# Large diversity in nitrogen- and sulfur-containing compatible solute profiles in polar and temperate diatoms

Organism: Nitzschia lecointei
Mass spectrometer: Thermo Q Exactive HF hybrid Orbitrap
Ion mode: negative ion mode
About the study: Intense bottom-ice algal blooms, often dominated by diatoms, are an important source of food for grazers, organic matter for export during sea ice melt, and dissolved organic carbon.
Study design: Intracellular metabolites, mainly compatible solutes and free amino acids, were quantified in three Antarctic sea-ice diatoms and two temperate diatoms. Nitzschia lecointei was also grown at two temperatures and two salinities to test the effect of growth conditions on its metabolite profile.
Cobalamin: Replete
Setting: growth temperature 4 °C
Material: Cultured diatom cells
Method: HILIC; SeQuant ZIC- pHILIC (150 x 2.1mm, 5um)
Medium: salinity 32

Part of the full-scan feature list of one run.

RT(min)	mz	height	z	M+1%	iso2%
0.08	61.987	4.7e7	-	-	-
0.08	83.024	2.1e7	-	-	-
0.08	68.013	1.0e7	-	-	-
0.08	85.998	9.3e6	-	-	-
0.08	122.035	8.4e6	-	-	-
0.08	145.051	8.3e6	-	-	-
0.08	131.035	7.8e6	-	-	-
0.08	82.029	5.6e6	-	-	-
0.08	108.019	4.0e6	-	-	-
0.08	86.024	4.0e6	-	-	-
0.08	98.024	3.4e6	-	-	-
0.08	69.008	2.9e6	-	-	-
0.08	75.008	1.9e6	-	-	-
0.08	72.992	1.7e6	-	-	-
0.08	94.029	1.7e6	-	-	-
0.08	74.024	1.5e6	-	-	-
0.08	114.019	1.4e6	-	-	-
0.08	100.003	1.0e6	-	-	-
0.08	97.003	9.4e5	-	-	-
0.10	156.012	2.7e7	1	8	5
0.10	116.928	2.5e7	-	-	-
0.10	71.013	1.9e7	-	-	-
0.10	60.008	1.3e7	-	-	-
0.10	80.964	1.0e7	-	-	-
0.10	96.959	5.7e6	-	-	-
0.10	94.979	4.3e6	-	-	-
0.10	85.028	3.0e6	-	-	-
0.10	184.007	2.6e6	1	9	-
0.10	72.008	1.4e6	-	-	-
0.10	73.028	1.2e6	-	-	-
0.10	87.008	1.1e6	-	-	-
0.10	112.998	1.1e6	-	-	-
0.10	115.003	9.7e5	-	-	-
0.10	99.925	9.3e5	-	-	-
0.10	88.987	9.0e5	-	-	-
0.10	60.983	8.8e5	-	-	-
0.10	101.023	8.3e5	-	-	-
0.10	155.001	8.1e5	-	-	-
0.16	212.075	7.7e7	1	10	4
0.16	61.987	7.4e6	-	-	-
0.16	255.233	1.3e6	-	-	-
0.16	283.265	1.2e6	-	-	-
0.21	106.040	1.8e7	1	5	-
0.21	65.013	3.4e6	-	-	-
0.21	107.035	2.7e6	-	-	-
0.21	91.029	2.3e6	-	-	-
0.21	109.040	2.1e6	-	-	-
0.21	132.056	2.1e6	-	-	-
0.21	83.024	1.9e6	-	-	-
0.21	82.040	1.6e6	-	-	-
0.21	92.024	1.4e6	-	-	-
0.21	120.056	1.3e6	-	-	-
0.21	121.051	9.2e5	-	-	-
0.21	145.051	8.6e5	-	-	-
0.24	60.983	1.2e6	-	-	-
0.33	61.000	1.1e6	-	-	-
0.40	60.983	1.1e6	-	-	-
0.54	61.987	5.2e6	-	-	-
0.57	106.040	8.0e6	1	5	-
0.57	107.035	1.9e6	-	-	-
0.57	61.001	1.3e6	-	-	-
0.57	132.056	1.3e6	-	-	-
0.57	120.056	8.0e5	-	-	-
0.61	60.983	1.1e6	-	-	-
0.70	61.001	9.3e5	-	-	-
0.78	61.987	5.3e6	-	-	-
0.79	61.000	1.2e6	-	-	-
0.90	60.983	1.2e6	-	-	-
1.02	106.040	9.0e6	1	5	-
1.02	83.024	2.0e6	-	-	-
1.02	107.035	1.7e6	-	-	-
1.02	109.040	1.4e6	-	-	-
1.02	91.029	1.4e6	-	-	-
1.02	82.040	1.2e6	-	-	-
1.02	65.013	1.1e6	-	-	-
1.06	61.001	1.1e6	-	-	-
1.11	60.983	1.1e6	-	-	-
1.15	61.000	1.2e6	-	-	-
1.17	106.040	7.0e6	-	-	-
1.17	107.035	1.1e6	-	-	-
1.17	132.056	9.4e5	-	-	-
1.26	60.983	1.0e6	-	-	-
1.37	60.983	1.2e6	-	-	-
1.47	106.040	4.6e6	-	-	-
1.47	107.035	1.1e6	-	-	-
1.57	61.987	5.2e6	-	-	-
1.59	61.001	1.1e6	-	-	-
1.62	60.983	1.2e6	-	-	-
1.67	477.305	1.0e6	1	33	-
1.71	248.973	3.5e7	-	-	-
1.76	61.987	5.1e6	-	-	-
1.77	665.395	1.1e6	1	40	-
1.80	249.186	2.0e6	1	20	-
1.82	247.171	2.9e7	1	17	1
1.82	65.013	1.5e6	-	-	-
1.85	333.208	1.8e6	1	26	-
1.85	61.001	1.3e6	-	-	-
1.87	106.040	8.4e6	1	5	-
1.87	199.170	7.3e6	1	11	-
1.87	109.040	1.3e6	-	-	-
